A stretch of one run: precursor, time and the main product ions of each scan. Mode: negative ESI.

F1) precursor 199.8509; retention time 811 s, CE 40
52.9787,0.082
92.0853,1.000
99.9258,0.443
120.9365,0.076
199.8510,0.854

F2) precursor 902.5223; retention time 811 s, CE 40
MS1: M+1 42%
99.9262,0.047
116.9286,1.000
401.6613,0.047
543.4875,0.045

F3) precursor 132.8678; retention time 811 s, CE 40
92.0839,0.010
132.8680,1.000

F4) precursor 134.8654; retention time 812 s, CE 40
99.9256,0.103
134.8657,1.000

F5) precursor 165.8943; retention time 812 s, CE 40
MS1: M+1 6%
92.0824,1.000
116.9286,0.445
121.0304,0.122
121.9052,0.300
136.8920,0.194
149.0103,0.247

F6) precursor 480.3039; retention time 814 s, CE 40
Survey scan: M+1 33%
78.9586,0.254
92.0806,0.041
92.0866,0.086
224.0692,0.072
255.2330,1.000
480.3105,0.177

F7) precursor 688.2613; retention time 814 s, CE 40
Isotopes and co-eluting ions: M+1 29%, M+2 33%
75.8872,0.036
78.9588,0.202
90.9332,1.000
92.0843,0.356
102.9336,0.523
130.9397,0.222
146.9233,0.355
157.2059,0.035
192.9284,0.092
203.0304,0.041
319.8700,0.043
398.7600,0.039
438.2083,0.042
442.8769,0.048
582.2440,0.045

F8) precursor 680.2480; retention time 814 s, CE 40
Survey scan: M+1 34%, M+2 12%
99.9256,0.030
116.9286,1.000
138.8908,0.025
184.9155,0.027

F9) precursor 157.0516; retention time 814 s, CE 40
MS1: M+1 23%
51.7418,0.103
58.6392,0.121
72.4619,0.109
89.0240,1.000
130.0417,0.226
136.9696,0.107
138.6357,0.131
139.6362,0.119
141.6976,0.130

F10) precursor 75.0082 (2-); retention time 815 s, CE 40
55.8694,0.037
66.1949,0.042
75.0083,1.000
88.2686,0.036
105.7374,0.044
115.8454,0.037

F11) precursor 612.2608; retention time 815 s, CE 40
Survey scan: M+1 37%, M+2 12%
99.9258,0.065
116.9286,1.000

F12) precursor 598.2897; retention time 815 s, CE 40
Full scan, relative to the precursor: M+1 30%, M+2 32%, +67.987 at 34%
92.0831,0.548
102.9567,1.000
138.8438,0.129
194.2349,0.112

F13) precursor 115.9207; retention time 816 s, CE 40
89.0141,0.020
97.9311,0.082
99.9258,1.000
115.9207,0.031

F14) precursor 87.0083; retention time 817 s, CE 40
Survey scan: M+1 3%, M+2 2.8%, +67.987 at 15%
55.4918,0.081
68.0168,0.092
87.0082,1.000

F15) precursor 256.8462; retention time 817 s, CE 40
92.0853,0.115
99.9257,0.105
116.9286,1.000
123.0203,0.024

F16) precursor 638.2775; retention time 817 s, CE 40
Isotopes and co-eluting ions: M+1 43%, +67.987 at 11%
103.1122,0.042
116.9286,1.000
168.1035,0.046
320.8514,0.049
456.4092,0.050

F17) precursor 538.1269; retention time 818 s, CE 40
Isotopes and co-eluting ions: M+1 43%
99.9258,1.000
157.0527,0.190
264.1774,0.214
315.8842,0.200
427.2048,0.192
528.7290,0.250

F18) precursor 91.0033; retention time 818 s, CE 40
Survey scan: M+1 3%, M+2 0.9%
58.9457,0.461
65.0139,1.000
68.5972,0.581

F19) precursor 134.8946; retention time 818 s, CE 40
99.9257,0.072
134.8946,1.000

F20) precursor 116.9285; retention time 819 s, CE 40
92.0807,0.007
92.0870,0.010
99.9258,0.360
100.9257,0.009
116.9286,1.000

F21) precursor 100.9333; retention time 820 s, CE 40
83.9306,0.009
92.0844,0.007
100.9334,1.000

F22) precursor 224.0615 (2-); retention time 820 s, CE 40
77.1511,0.095
77.3272,0.096
92.0854,0.092
96.9597,1.000
125.4733,0.094
167.8996,0.088
177.9030,0.143
179.9185,0.103
224.0615,0.127
237.2838,0.090
284.0288,0.096
304.6468,0.099
316.9225,0.096
394.8394,0.095

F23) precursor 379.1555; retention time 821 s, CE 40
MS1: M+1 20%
92.0831,0.091
95.8736,0.056
100.0060,0.051
127.0215,0.055
127.8953,0.053
183.0125,0.620
311.1689,1.000
353.7751,0.059

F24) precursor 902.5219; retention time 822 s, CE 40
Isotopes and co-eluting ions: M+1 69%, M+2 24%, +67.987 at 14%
92.0849,0.108
95.1303,0.030
98.9749,0.030
99.9259,0.048
116.9287,1.000
156.9072,0.028
229.7497,0.030
319.7481,0.036
339.0708,0.030
612.9704,0.038

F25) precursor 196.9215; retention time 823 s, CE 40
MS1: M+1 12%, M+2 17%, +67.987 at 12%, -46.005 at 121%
92.0820,1.000
92.0883,0.224
94.1221,0.119
94.9258,0.203
135.0087,0.136
181.0013,0.194

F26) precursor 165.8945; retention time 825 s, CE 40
65.9462,0.143
78.9587,0.137
116.9285,0.634
121.9052,0.602
135.0784,0.139
136.8914,0.243
149.0098,1.000
150.0107,0.141

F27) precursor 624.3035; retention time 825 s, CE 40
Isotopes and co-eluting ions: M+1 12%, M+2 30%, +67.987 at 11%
92.0824,0.982
102.9568,1.000
172.9271,0.126
392.0374,0.153
581.7996,0.135

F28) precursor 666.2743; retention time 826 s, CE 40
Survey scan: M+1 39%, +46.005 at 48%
78.9587,0.175
100.9338,0.872
115.9207,1.000
116.0812,0.165
211.8854,0.159
224.1392,0.186
474.7016,0.205
564.9660,0.192

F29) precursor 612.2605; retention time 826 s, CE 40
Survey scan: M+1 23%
99.9259,0.067
116.9286,1.000
392.4696,0.032
427.8842,0.036

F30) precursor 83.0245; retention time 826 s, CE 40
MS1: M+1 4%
66.9585,0.009
83.0247,1.000

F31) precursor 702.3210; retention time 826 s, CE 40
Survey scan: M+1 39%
112.9860,1.000
178.8465,0.106
191.9871,0.119
496.8607,0.158
500.3544,0.135
581.1221,0.112
665.9036,0.131

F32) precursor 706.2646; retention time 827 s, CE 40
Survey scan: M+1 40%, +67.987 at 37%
51.9973,0.036
116.9286,1.000
217.9371,0.037
349.1436,0.035
397.8867,0.041
464.8144,0.039
502.8253,0.038

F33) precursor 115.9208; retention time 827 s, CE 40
97.9312,0.079
99.9258,1.000
115.9207,0.025

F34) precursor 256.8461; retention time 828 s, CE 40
99.9257,0.086
116.9287,1.000

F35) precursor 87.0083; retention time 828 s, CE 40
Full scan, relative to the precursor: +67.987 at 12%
51.3097,0.104
53.1155,0.117
63.5318,0.121
87.0085,1.000

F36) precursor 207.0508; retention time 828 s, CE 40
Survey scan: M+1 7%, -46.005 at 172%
51.6740,0.822
53.2763,0.822
89.0254,1.000
111.4477,0.852

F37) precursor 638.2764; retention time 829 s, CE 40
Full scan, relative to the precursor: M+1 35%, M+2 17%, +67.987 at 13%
92.0828,0.140
99.9258,0.056
116.9285,1.000

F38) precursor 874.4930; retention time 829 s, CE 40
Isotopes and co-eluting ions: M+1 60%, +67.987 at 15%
92.0865,0.141
99.9260,0.028
116.9286,1.000
190.2202,0.030
485.6852,0.031
513.0867,0.027
657.4767,0.032

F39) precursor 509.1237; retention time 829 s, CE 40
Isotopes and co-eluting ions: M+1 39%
92.0799,0.295
92.0863,1.000
99.9257,0.733
100.9339,0.198
176.8945,0.200
177.9042,0.165
202.8950,0.215
490.5438,0.194
509.1241,0.246

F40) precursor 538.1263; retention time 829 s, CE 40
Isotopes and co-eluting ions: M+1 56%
92.0841,1.000
99.9257,0.412
118.9242,0.126
180.8390,0.097
292.7604,0.092
489.0834,0.106
504.7231,0.113

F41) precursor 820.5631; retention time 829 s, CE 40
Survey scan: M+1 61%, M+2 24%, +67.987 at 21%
92.0843,0.433
123.0125,0.396
242.0380,0.455
279.2327,1.000
283.2630,0.475
324.2885,0.453
327.3837,0.478
509.4057,0.481
751.5905,0.443

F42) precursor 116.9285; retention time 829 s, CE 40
99.9258,0.337
100.9258,0.010
116.9286,1.000

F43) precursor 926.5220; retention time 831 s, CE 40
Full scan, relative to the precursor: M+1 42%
99.9255,0.065
116.9286,1.000
231.0370,0.032
296.1113,0.048
302.6731,0.039

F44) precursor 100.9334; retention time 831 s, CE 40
83.9304,0.012
92.0814,0.010
92.0874,0.006
100.9334,1.000

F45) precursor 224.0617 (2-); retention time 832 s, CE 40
52.4990,0.099
64.0850,0.105
71.9382,0.106
78.4785,0.123
96.9597,1.000
123.9017,0.142
125.9659,0.113
163.6133,0.111
177.9030,0.179

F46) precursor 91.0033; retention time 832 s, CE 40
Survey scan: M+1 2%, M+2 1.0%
65.0139,1.000
65.6663,0.643
75.7134,0.603
78.3080,0.573

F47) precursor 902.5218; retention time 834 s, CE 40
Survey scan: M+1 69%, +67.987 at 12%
92.0844,0.029
99.9259,0.022
116.9285,1.000
300.7875,0.022
568.0399,0.024
713.1479,0.020

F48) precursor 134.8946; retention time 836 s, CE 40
99.9257,0.068
134.8946,1.000

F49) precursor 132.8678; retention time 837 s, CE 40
65.0143,0.009
106.0408,0.007
132.8680,1.000

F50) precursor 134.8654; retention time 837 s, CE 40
99.9257,0.278
134.8657,1.000

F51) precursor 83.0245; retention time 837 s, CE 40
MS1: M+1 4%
66.9588,0.014
68.0010,0.015
83.0246,1.000

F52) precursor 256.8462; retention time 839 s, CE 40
99.9256,0.118
116.9286,1.000
221.1539,0.022

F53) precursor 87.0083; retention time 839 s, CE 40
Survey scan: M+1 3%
66.5247,0.102
87.0083,1.000

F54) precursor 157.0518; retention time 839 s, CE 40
89.0242,1.000
98.0239,0.490
116.1377,0.483
116.9288,0.642
130.0412,0.783
154.1477,0.494
157.0518,0.763

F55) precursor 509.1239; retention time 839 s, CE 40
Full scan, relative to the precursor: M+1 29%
81.0873,0.135
92.0857,1.000
99.9258,0.658
102.9294,0.129
177.9042,0.190
177.9400,0.216
201.9911,0.151
388.8594,0.147

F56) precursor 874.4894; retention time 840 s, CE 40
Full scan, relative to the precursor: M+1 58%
92.0841,0.138
99.9259,0.046
116.9286,1.000
568.6252,0.026

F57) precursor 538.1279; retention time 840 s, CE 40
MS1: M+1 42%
84.0423,0.155
92.0857,0.185
99.9258,1.000
116.0016,0.170
168.8883,0.166
243.8822,0.168
259.0638,0.175
276.0320,0.188
474.1260,0.198

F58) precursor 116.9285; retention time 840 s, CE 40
99.9258,0.343
100.9257,0.010
116.9285,1.000

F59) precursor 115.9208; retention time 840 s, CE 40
97.9312,0.079
99.9257,1.000

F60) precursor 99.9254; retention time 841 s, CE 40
83.9303,0.008
97.9313,0.065
99.9258,1.000

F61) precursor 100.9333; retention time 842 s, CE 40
83.9303,0.012
100.9334,1.000

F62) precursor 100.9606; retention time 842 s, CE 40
83.9305,0.059
100.9608,1.000

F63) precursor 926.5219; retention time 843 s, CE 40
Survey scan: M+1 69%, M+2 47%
99.9257,0.034
116.9287,1.000
131.0734,0.026
253.1250,0.028
562.6674,0.033
590.5486,0.030
775.7377,0.039
894.7424,0.031

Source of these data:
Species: Canis lupus familiaris
Mass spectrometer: Thermo Q Exactive Orbitrap
Preparation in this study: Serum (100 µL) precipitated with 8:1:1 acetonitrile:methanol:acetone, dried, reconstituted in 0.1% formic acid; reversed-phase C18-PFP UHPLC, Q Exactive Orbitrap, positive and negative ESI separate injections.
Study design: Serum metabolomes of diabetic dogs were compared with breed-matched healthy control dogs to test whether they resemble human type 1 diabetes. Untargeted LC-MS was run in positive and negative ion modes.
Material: serum
Sample: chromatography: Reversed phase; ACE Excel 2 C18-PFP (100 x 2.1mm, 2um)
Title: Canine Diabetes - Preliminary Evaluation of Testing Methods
